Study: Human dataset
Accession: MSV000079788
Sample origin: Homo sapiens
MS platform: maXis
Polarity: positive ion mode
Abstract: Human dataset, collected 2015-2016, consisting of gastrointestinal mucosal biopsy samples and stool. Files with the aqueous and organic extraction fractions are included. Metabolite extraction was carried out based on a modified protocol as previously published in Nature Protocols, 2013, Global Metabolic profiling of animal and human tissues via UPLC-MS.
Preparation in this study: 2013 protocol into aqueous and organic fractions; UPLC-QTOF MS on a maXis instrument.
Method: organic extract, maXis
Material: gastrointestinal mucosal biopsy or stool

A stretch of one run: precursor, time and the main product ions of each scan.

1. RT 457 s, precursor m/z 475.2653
TALL (> 30 %) | 475.265
MEDIUM (10–30 %) | 134.976 341.295
SHORT (≤ 10 %) | 176.985 209.011 342.298 343.297 381.285 443.242 457.259

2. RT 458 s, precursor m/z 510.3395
TALL (> 30 %) | 369.324
MEDIUM (10–30 %) | 338.330 370.327
SHORT (≤ 10 %) | 155.005 169.019 216.055 313.301 339.332 341.294 371.329

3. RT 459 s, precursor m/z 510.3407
TALL (> 30 %) | 369.325
MEDIUM (10–30 %) | 338.330 370.327
SHORT (≤ 10 %) | 155.004 169.020 173.017 216.055 339.333 341.296 371.333

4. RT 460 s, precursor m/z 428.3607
TALL (> 30 %) | 428.360
MEDIUM (10–30 %) | 144.096 369.288
SHORT (≤ 10 %) | 123.112 124.996 163.010 170.984 184.066 267.258 370.290

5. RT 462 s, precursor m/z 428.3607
TALL (> 30 %) | 428.360
MEDIUM (10–30 %) | 369.289 370.290
SHORT (≤ 10 %) | 137.127 144.096 145.100 162.104 184.069 267.260 285.264

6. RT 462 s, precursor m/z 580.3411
TALL (> 30 %) | 395.337
MEDIUM (10–30 %) | 155.005 173.014 321.303 396.340 408.332
SHORT (≤ 10 %) | 98.980 184.065 322.306 475.300

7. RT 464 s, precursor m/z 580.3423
TALL (> 30 %) | 395.338 396.342
MEDIUM (10–30 %) | 98.981 106.047 155.004 173.017 321.302 408.335
SHORT (≤ 10 %) | 184.065 303.297

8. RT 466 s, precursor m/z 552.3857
TALL (> 30 %) | 184.067
MEDIUM (10–30 %) | 104.103 185.070 552.385
SHORT (≤ 10 %) | 124.995 258.102 285.944 369.323 534.376 535.371

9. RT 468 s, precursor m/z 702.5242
TALL (> 30 %) | 184.067 339.276
MEDIUM (10–30 %) | 124.996 149.130 167.143 313.265 340.283 364.247
SHORT (≤ 10 %) | 135.112 185.072

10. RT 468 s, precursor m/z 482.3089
TALL (> 30 %) | 341.293
MEDIUM (10–30 %) | 155.005 162.982 201.067 292.159 310.298 340.287 342.291 371.153 422.252

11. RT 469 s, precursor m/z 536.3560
TALL (> 30 %) | 395.340 396.343
MEDIUM (10–30 %) | 364.347
SHORT (≤ 10 %) | 155.004 198.046 321.303 365.352 397.346 533.416 534.416

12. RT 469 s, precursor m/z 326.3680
TALL (> 30 %) | 326.368
MEDIUM (10–30 %) | 186.215
SHORT (≤ 10 %) | 83.966 117.966 136.922 159.115 184.199 187.217 230.863 238.212

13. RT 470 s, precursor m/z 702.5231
TALL (> 30 %) | 184.068 339.279
MEDIUM (10–30 %) | 185.074 266.275 313.264 364.249
SHORT (≤ 10 %) | 279.254 311.248 314.265 340.286

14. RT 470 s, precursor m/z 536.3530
TALL (> 30 %) | 395.338
MEDIUM (10–30 %) | 364.343 396.341
SHORT (≤ 10 %) | 98.980 155.004 173.014 321.302 365.347 397.345 533.413

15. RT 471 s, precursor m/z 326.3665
TALL (> 30 %) | 326.366
MEDIUM (10–30 %) | 186.214
SHORT (≤ 10 %) | 151.111 184.198 187.218 189.857 215.880 246.985 285.156 311.799

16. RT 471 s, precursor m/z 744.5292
TALL (> 30 %) | 184.066 603.513 604.514
MEDIUM (10–30 %) | 308.279 605.528
SHORT (≤ 10 %) | 93.067 109.096 185.069 267.260 339.277

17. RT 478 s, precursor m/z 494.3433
TALL (> 30 %) | 322.335 323.339
MEDIUM (10–30 %) | 155.003 184.065 340.347 341.344 476.331 494.343
SHORT (≤ 10 %) | 169.019 420.312

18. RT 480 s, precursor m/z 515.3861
TALL (> 30 %) | 112.025 149.010 223.043 231.137 350.252 387.232
MEDIUM (10–30 %) | 114.019 121.029 130.998 350.754

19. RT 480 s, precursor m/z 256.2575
TALL (> 30 %) | 157.971 158.978 190.000 256.258
MEDIUM (10–30 %) | 118.960 127.960 134.953 147.953 148.970 150.967

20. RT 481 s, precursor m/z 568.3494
TALL (> 30 %) | 383.342 384.346
MEDIUM (10–30 %) | 155.007 396.339
SHORT (≤ 10 %) | 95.082 98.981 173.016 385.348 463.307 478.318

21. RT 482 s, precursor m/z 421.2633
TALL (> 30 %) | 98.981 155.006
MEDIUM (10–30 %) | 124.998 184.070 321.203 339.211
SHORT (≤ 10 %) | 151.148 163.011 184.980 337.199

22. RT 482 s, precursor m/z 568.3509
TALL (> 30 %) | 383.345 384.346
MEDIUM (10–30 %) | 155.007 260.047 396.340
SHORT (≤ 10 %) | 173.015 184.070 186.013 383.393 478.317

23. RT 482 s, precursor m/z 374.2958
TALL (> 30 %) | 374.295
MEDIUM (10–30 %) | 131.957 158.959 159.109 203.969 205.111 216.262 218.945 295.191
SHORT (≤ 10 %) | 153.085

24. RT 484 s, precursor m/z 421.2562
TALL (> 30 %) | 155.004
MEDIUM (10–30 %) | 95.080 98.979 109.095 163.007 166.058 321.202 334.159 339.208
SHORT (≤ 10 %) | 184.066

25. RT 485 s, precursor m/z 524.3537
TALL (> 30 %) | 383.339 384.341
MEDIUM (10–30 %) | 184.065 352.344 385.344
SHORT (≤ 10 %) | 104.102 173.011 198.043 313.193 341.294

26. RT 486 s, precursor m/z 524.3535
TALL (> 30 %) | 383.337
MEDIUM (10–30 %) | 352.344 384.341
SHORT (≤ 10 %) | 109.096 155.005 173.012 184.066 313.191 353.350 463.293

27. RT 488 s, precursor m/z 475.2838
TALL (> 30 %) | 251.040 307.101 363.162
MEDIUM (10–30 %) | 252.042 308.105 364.167
SHORT (≤ 10 %) | 175.010 309.107 365.156 419.223

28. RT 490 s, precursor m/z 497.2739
TALL (> 30 %) | 497.272
MEDIUM (10–30 %) | 174.096 184.071 193.109 386.153 418.804 419.260 441.223 442.220
SHORT (≤ 10 %) | 123.044

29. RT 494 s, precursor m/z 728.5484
TALL (> 30 %) | 184.069 337.266 339.284
MEDIUM (10–30 %) | 121.099 163.145 292.295 313.265 340.286 461.285 591.524

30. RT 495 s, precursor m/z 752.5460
TALL (> 30 %) | 361.266 362.269
MEDIUM (10–30 %) | 133.097 184.069 203.173 307.293 308.298 363.274 392.282
SHORT (≤ 10 %) | 294.307

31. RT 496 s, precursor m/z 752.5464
TALL (> 30 %) | 361.268 362.269
MEDIUM (10–30 %) | 149.130 184.068 269.219 307.292 392.284 613.539
SHORT (≤ 10 %) | 119.081 203.173

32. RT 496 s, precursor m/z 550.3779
TALL (> 30 %) | 409.361
MEDIUM (10–30 %) | 184.074 378.366 410.364
SHORT (≤ 10 %) | 111.114 317.315 335.324 339.213 391.351 548.375

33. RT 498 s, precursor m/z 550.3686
TALL (> 30 %) | 409.353
MEDIUM (10–30 %) | 155.003 173.017 378.361 379.364 410.357
SHORT (≤ 10 %) | 184.062 216.049 391.342 509.228

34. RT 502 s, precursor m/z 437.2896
TALL (> 30 %) | 112.995 169.020
MEDIUM (10–30 %) | 125.000 184.068
SHORT (≤ 10 %) | 94.985 120.080 163.007 339.209 376.302 435.308

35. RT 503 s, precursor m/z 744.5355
TALL (> 30 %) | 184.069 603.519 604.520
MEDIUM (10–30 %) | 605.531
SHORT (≤ 10 %) | 135.114 185.071 194.992 263.234 267.264 601.499

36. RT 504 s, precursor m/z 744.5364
TALL (> 30 %) | 184.068 603.519 604.522
MEDIUM (10–30 %) | 263.226 342.307 605.526
SHORT (≤ 10 %) | 185.069 268.261 339.282 341.297

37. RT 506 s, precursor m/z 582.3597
TALL (> 30 %) | 397.355 398.360
MEDIUM (10–30 %) | 98.981 155.005 173.016 410.350
SHORT (≤ 10 %) | 399.361 477.318 478.324 525.166

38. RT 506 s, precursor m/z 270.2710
TALL (> 30 %) | 270.271
MEDIUM (10–30 %) | 102.089
SHORT (≤ 10 %) | 104.944 116.100 144.133 150.962 166.978 193.086 226.094 265.242

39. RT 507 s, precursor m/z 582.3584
TALL (> 30 %) | 397.354 398.358
MEDIUM (10–30 %) | 155.005 173.015 410.349
SHORT (≤ 10 %) | 98.979 260.045 399.361 411.353 477.319

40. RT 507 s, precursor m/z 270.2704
TALL (> 30 %) | 270.271
MEDIUM (10–30 %) | 105.072 136.973 157.968 176.972 221.000 227.127
SHORT (≤ 10 %) | 116.968 117.960 266.286

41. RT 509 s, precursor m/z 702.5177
TALL (> 30 %) | 184.065 313.262 339.276 340.279
MEDIUM (10–30 %) | 135.111 279.254 314.262 341.292 364.251 641.355

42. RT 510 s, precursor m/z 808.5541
TALL (> 30 %) | 184.067
MEDIUM (10–30 %) | 146.976 625.494 808.555
SHORT (≤ 10 %) | 185.070 603.513 604.514 626.500 749.484 750.483

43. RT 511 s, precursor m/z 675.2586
TALL (> 30 %) | 184.066 675.259
MEDIUM (10–30 %) | 409.161
SHORT (≤ 10 %) | 127.060 185.066 410.163 471.114 533.396 537.502 667.947

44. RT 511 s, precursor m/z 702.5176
TALL (> 30 %) | 184.066 339.277
MEDIUM (10–30 %) | 265.244 279.257 313.262 314.269 340.282 364.247 561.498 563.526

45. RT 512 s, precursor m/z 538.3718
TALL (> 30 %) | 397.356
MEDIUM (10–30 %) | 366.362 398.358 399.363
SHORT (≤ 10 %) | 155.007 173.015 198.044 204.060 216.057 361.211

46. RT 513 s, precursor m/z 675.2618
TALL (> 30 %) | 184.066 675.261
MEDIUM (10–30 %) | 177.122 245.174 270.707 409.162 471.115 472.124 603.868 673.246

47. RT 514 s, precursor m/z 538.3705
TALL (> 30 %) | 397.355
MEDIUM (10–30 %) | 366.362 398.358
SHORT (≤ 10 %) | 123.110 155.005 173.014 216.057 367.367 399.362 477.320

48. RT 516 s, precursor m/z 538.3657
TALL (> 30 %) | 397.351
MEDIUM (10–30 %) | 366.358 398.354
SHORT (≤ 10 %) | 109.095 142.019 155.002 173.013 216.053 367.360 399.356

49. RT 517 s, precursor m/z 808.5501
TALL (> 30 %) | 146.975 184.065 625.490 749.480 808.550
MEDIUM (10–30 %) | 603.512 626.495 750.482
SHORT (≤ 10 %) | 604.514 627.497

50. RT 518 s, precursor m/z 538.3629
TALL (> 30 %) | 397.350
MEDIUM (10–30 %) | 366.355 398.352
SHORT (≤ 10 %) | 98.978 155.002 173.012 198.041 216.051 367.359 399.353

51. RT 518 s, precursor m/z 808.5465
TALL (> 30 %) | 146.974 184.064 625.488 749.474 808.547
MEDIUM (10–30 %) | 603.507 604.509 626.491 750.477
SHORT (≤ 10 %) | 751.483

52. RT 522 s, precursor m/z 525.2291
TALL (> 30 %) | 525.229
MEDIUM (10–30 %) | 184.069 341.299
SHORT (≤ 10 %) | 67.076 339.183 339.283 391.158 449.191 485.292 506.342

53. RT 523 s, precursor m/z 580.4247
TALL (> 30 %) | 184.070 397.361
MEDIUM (10–30 %) | 98.981 104.104 124.997 173.017 185.075 410.358 580.420
SHORT (≤ 10 %) | 478.322

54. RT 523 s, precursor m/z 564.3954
TALL (> 30 %) | 423.376 424.379 525.229
MEDIUM (10–30 %) | 155.007 313.116 392.385 393.387 526.231
SHORT (≤ 10 %) | 142.024 216.057

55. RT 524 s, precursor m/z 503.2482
TALL (> 30 %) | 175.012 227.043 257.052 283.105 313.114 447.188
MEDIUM (10–30 %) | 119.084 133.061 171.111 314.117

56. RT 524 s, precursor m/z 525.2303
TALL (> 30 %) | 525.230
MEDIUM (10–30 %) | 184.069
SHORT (≤ 10 %) | 315.120 321.202 337.197 341.301 354.296 391.161 448.196 506.354

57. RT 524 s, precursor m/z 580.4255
TALL (> 30 %) | 184.071 397.361
MEDIUM (10–30 %) | 104.106 109.099 185.072 398.365 580.426
SHORT (≤ 10 %) | 155.008 506.353 567.110

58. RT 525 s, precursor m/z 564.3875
TALL (> 30 %) | 423.371 424.376
MEDIUM (10–30 %) | 392.376 525.224
SHORT (≤ 10 %) | 98.980 142.020 173.015 216.057 349.337 393.375

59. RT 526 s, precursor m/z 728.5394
TALL (> 30 %) | 184.067 337.264 339.279
MEDIUM (10–30 %) | 95.084 305.280 338.264 340.282 390.267 392.275 591.521

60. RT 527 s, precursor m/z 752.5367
TALL (> 30 %) | 361.262 362.267
MEDIUM (10–30 %) | 184.067 203.173 307.288 392.279 613.535
SHORT (≤ 10 %) | 109.096 129.048 269.218

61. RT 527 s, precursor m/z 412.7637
TALL (> 30 %) | 319.184 337.194 338.199
MEDIUM (10–30 %) | 124.994 163.010 184.069 321.199 339.210 342.230 359.233

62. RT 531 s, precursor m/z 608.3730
TALL (> 30 %) | 184.066 423.369 424.370
MEDIUM (10–30 %) | 155.006 173.014 337.191 349.337 425.380 436.359 606.426

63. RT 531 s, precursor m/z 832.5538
TALL (> 30 %) | 184.067
MEDIUM (10–30 %) | 649.498 832.560
SHORT (≤ 10 %) | 124.995 146.977 185.072 341.295 647.577 773.483 830.531

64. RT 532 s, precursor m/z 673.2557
TALL (> 30 %) | 184.069 673.259
MEDIUM (10–30 %) | 129.107 168.069 324.134 388.444 391.175 464.977 512.652 593.459

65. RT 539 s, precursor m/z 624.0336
TALL (> 30 %) | 622.032
MEDIUM (10–30 %) | 540.008
SHORT (≤ 10 %) | 331.951 393.973 413.977 455.988 475.995 477.990 558.021 624.035

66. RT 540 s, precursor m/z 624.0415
TALL (> 30 %) | 622.038
MEDIUM (10–30 %) | 540.012
SHORT (≤ 10 %) | 331.958 393.974 415.978 455.990 475.998 477.995 558.023 624.041

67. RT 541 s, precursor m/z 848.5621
TALL (> 30 %) | 184.075
MEDIUM (10–30 %) | 185.078 661.622
SHORT (≤ 10 %) | 137.133 265.254 662.622 667.464 758.468 845.540 846.562

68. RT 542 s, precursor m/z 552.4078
TALL (> 30 %) | 411.387
MEDIUM (10–30 %) | 313.207 380.392 412.390
SHORT (≤ 10 %) | 135.120 174.992 296.057 343.198 507.376 534.398

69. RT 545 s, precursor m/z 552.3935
TALL (> 30 %) | 411.377
MEDIUM (10–30 %) | 313.201 380.382 412.380
SHORT (≤ 10 %) | 155.007 173.016 198.051 295.188 331.210 381.384

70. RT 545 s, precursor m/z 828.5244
TALL (> 30 %) | 184.069
MEDIUM (10–30 %) | 146.979 649.505
SHORT (≤ 10 %) | 185.071 603.524 627.525 649.598 769.446 773.493 828.517

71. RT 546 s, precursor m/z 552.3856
TALL (> 30 %) | 411.371
MEDIUM (10–30 %) | 380.378 412.374
SHORT (≤ 10 %) | 173.013 184.063 216.054 313.195 331.211 381.379 506.338

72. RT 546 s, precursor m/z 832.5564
TALL (> 30 %) | 184.067
MEDIUM (10–30 %) | 146.976 649.495 773.487 832.558
SHORT (≤ 10 %) | 185.071 650.500 651.438 774.489 830.530

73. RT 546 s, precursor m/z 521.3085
TALL (> 30 %) | 521.310
SHORT (≤ 10 %) | 112.998 120.958 184.068 184.108 247.202 299.991 303.147 328.236 421.938

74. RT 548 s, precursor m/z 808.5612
TALL (> 30 %) | 146.977 184.068
MEDIUM (10–30 %) | 603.518 625.498 626.502 749.487 808.560
SHORT (≤ 10 %) | 185.071 604.521 750.492

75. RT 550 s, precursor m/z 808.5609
TALL (> 30 %) | 146.977 184.068 808.560
MEDIUM (10–30 %) | 603.519 625.500 626.503 749.489 750.493
SHORT (≤ 10 %) | 185.071 627.507

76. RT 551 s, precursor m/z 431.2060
TALL (> 30 %) | 431.206
MEDIUM (10–30 %) | 153.015 167.007 178.990 182.982 183.114 184.065 184.999 295.188 337.188

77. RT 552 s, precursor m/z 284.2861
TALL (> 30 %) | 284.286
MEDIUM (10–30 %) | 102.086
SHORT (≤ 10 %) | 115.962 144.137 187.144 210.876 212.114 220.859 241.151 282.213

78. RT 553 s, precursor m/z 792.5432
TALL (> 30 %) | 184.067
MEDIUM (10–30 %) | 185.071 186.072
SHORT (≤ 10 %) | 124.995 187.073 604.522 605.532 788.589 789.587 790.536

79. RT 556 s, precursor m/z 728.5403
TALL (> 30 %) | 184.067 337.265 339.281 392.279
MEDIUM (10–30 %) | 135.114 149.128 338.267 340.284 506.351 591.516

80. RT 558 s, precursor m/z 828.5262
TALL (> 30 %) | 184.071
MEDIUM (10–30 %) | 146.979 769.450 828.529
SHORT (≤ 10 %) | 203.176 245.012 513.263 557.371 640.358 649.508

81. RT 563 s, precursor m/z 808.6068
TALL (> 30 %) | 146.985 184.078 625.534 749.530 808.606
MEDIUM (10–30 %) | 603.551 626.537 627.476 750.533
SHORT (≤ 10 %) | 604.555

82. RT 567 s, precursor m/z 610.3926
TALL (> 30 %) | 425.389 426.390
MEDIUM (10–30 %) | 98.981 155.006 173.015 438.382
SHORT (≤ 10 %) | 156.010 260.041 351.358 427.395

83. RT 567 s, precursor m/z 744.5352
TALL (> 30 %) | 184.068 603.517 604.523
MEDIUM (10–30 %) | 605.463
SHORT (≤ 10 %) | 263.223 293.202 306.270 339.282 605.525 606.529

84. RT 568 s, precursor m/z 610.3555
TALL (> 30 %) | 425.362 426.364
MEDIUM (10–30 %) | 98.975 154.997 173.005 438.357
SHORT (≤ 10 %) | 427.376 439.356 505.325 506.317

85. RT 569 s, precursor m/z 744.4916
TALL (> 30 %) | 184.057 603.484 604.489
MEDIUM (10–30 %) | 121.089 339.258 605.424 605.489
SHORT (≤ 10 %) | 95.074 109.089 123.107

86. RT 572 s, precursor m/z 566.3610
TALL (> 30 %) | 425.358
MEDIUM (10–30 %) | 394.364 426.359
SHORT (≤ 10 %) | 98.974 154.992 216.041 376.685 395.369 427.373 506.296

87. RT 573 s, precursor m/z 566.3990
TALL (> 30 %) | 425.383
MEDIUM (10–30 %) | 394.392 426.387
SHORT (≤ 10 %) | 98.978 155.006 184.065 216.054 395.395 427.387 505.346

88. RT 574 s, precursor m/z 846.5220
TALL (> 30 %) | 184.067
MEDIUM (10–30 %) | 185.070 661.593
SHORT (≤ 10 %) | 124.997 222.081 265.243 341.289 662.594 663.602 846.532

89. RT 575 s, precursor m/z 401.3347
TALL (> 30 %) | 401.334
MEDIUM (10–30 %) | 109.098 135.114 147.115 159.112 175.110 189.122 239.173 253.194 383.326

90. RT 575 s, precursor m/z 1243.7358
TALL (> 30 %) | 204.082 264.266 536.494 537.496
MEDIUM (10–30 %) | 126.052 184.071 186.071 205.086 366.132 518.484

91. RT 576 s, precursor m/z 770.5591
TALL (> 30 %) | 184.069
MEDIUM (10–30 %) | 627.525 629.537
SHORT (≤ 10 %) | 124.994 185.075 194.999 339.282 341.298 628.527 630.547

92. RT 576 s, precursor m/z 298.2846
TALL (> 30 %) | 298.284
MEDIUM (10–30 %) | 116.097
SHORT (≤ 10 %) | 115.950 153.857 160.954 220.191 222.083 239.083 280.280 296.306

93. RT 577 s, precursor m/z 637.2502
TALL (> 30 %) | 336.993 393.051 525.135 581.191 637.252
MEDIUM (10–30 %) | 147.105 469.074 526.138 582.195 583.202

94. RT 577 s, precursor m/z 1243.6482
TALL (> 30 %) | 204.068 518.448 536.456 537.458
MEDIUM (10–30 %) | 138.041 184.056 186.060 264.246 366.108 860.535

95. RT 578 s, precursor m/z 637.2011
TALL (> 30 %) | 336.967 393.021 525.092 581.147 582.149 637.200
MEDIUM (10–30 %) | 526.096
SHORT (≤ 10 %) | 147.091 394.024 583.152

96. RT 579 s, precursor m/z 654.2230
TALL (> 30 %) | 581.146 582.148 637.199 638.201
MEDIUM (10–30 %) | 336.967 393.020 525.093
SHORT (≤ 10 %) | 526.095 583.153 639.202

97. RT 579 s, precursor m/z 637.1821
TALL (> 30 %) | 336.957 393.009 525.076 581.129 637.180
MEDIUM (10–30 %) | 582.131
SHORT (≤ 10 %) | 147.087 394.012 469.025 526.079

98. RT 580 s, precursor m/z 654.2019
TALL (> 30 %) | 525.075 581.127 582.131 637.178
MEDIUM (10–30 %) | 336.956 393.009 638.181
SHORT (≤ 10 %) | 469.022 526.079 583.134

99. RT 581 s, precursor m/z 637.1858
TALL (> 30 %) | 336.959 393.010 525.079 581.132 582.133 637.183
SHORT (≤ 10 %) | 147.088 394.013 469.026 526.081

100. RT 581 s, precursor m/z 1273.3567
TALL (> 30 %) | 581.130 637.182 638.184
MEDIUM (10–30 %) | 582.131
SHORT (≤ 10 %) | 393.009 525.077 526.080 583.135 639.186 1273.353

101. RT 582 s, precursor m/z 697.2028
TALL (> 30 %) | 581.128 659.159
MEDIUM (10–30 %) | 525.077 582.131 637.179 660.162
SHORT (≤ 10 %) | 336.956 393.009 526.079 638.183

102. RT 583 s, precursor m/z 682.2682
TALL (> 30 %) | 393.032 394.035 581.162 582.165 583.162 637.218 638.217 639.219
MEDIUM (10–30 %) | 147.096 526.113

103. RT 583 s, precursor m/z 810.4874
TALL (> 30 %) | 184.047
MEDIUM (10–30 %) | 146.961 625.430 749.403 808.470
SHORT (≤ 10 %) | 185.050 603.450 626.433 750.410 810.487

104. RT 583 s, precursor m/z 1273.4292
TALL (> 30 %) | 184.045 581.162 637.217 638.220
MEDIUM (10–30 %) | 204.055 362.232 502.258 508.314 582.160 582.225

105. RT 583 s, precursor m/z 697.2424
TALL (> 30 %) | 659.197
MEDIUM (10–30 %) | 581.161 637.217 660.199
SHORT (≤ 10 %) | 393.028 518.414 525.105 526.113 582.170 638.221

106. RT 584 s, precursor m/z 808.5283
TALL (> 30 %) | 146.971 184.060 625.474 808.528
MEDIUM (10–30 %) | 603.492 626.477 749.458 750.461
SHORT (≤ 10 %) | 604.496 751.462

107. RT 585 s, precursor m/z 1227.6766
TALL (> 30 %) | 204.072 264.250 520.473 521.477
MEDIUM (10–30 %) | 126.045 186.063 265.252 502.465 538.482 1006.600

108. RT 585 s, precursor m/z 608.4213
TALL (> 30 %) | 184.060
MEDIUM (10–30 %) | 104.098 185.062 425.371 608.424
SHORT (≤ 10 %) | 124.991 154.998 258.095 327.212 590.415

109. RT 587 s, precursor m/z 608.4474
TALL (> 30 %) | 184.067
MEDIUM (10–30 %) | 104.103 425.384 608.445
SHORT (≤ 10 %) | 173.018 185.065 264.258 426.392 590.438 591.437

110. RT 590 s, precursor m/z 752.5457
TALL (> 30 %) | 184.069 361.267 362.271
MEDIUM (10–30 %) | 203.176 294.310 307.293 392.284 611.525 613.540
SHORT (≤ 10 %) | 105.066

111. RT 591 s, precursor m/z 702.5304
TALL (> 30 %) | 184.070 313.267 339.282 563.525
MEDIUM (10–30 %) | 124.998 135.113 279.265 340.284 364.252 659.277

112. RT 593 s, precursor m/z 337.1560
TALL (> 30 %) | 184.066 264.257
MEDIUM (10–30 %) | 98.980 101.072 109.098 145.002 185.069 236.228 237.232 265.262

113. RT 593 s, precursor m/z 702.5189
TALL (> 30 %) | 184.066 313.263 339.280 364.248 563.522 564.525
MEDIUM (10–30 %) | 135.112 138.049 264.257 340.281

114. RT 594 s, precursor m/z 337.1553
TALL (> 30 %) | 184.064 264.255
MEDIUM (10–30 %) | 150.074 163.073 165.016 172.081 188.999
SHORT (≤ 10 %) | 136.924 213.865 236.230

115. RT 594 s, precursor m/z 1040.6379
TALL (> 30 %) | 264.258 518.473 536.483 537.488
MEDIUM (10–30 %) | 184.065 252.259 265.261 506.471 519.478
SHORT (≤ 10 %) | 520.485

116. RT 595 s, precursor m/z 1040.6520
TALL (> 30 %) | 264.262 518.482 536.492 537.497
MEDIUM (10–30 %) | 252.263 265.263 272.252 282.276 506.482 519.486

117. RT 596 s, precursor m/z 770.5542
TALL (> 30 %) | 184.069
MEDIUM (10–30 %) | 341.297 627.516 628.527 629.536
SHORT (≤ 10 %) | 123.114 185.073 194.998 630.537 631.482

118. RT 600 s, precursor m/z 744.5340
TALL (> 30 %) | 184.067 603.518 604.522
MEDIUM (10–30 %) | 605.528
SHORT (≤ 10 %) | 109.095 123.111 137.127 265.247 337.267 573.469
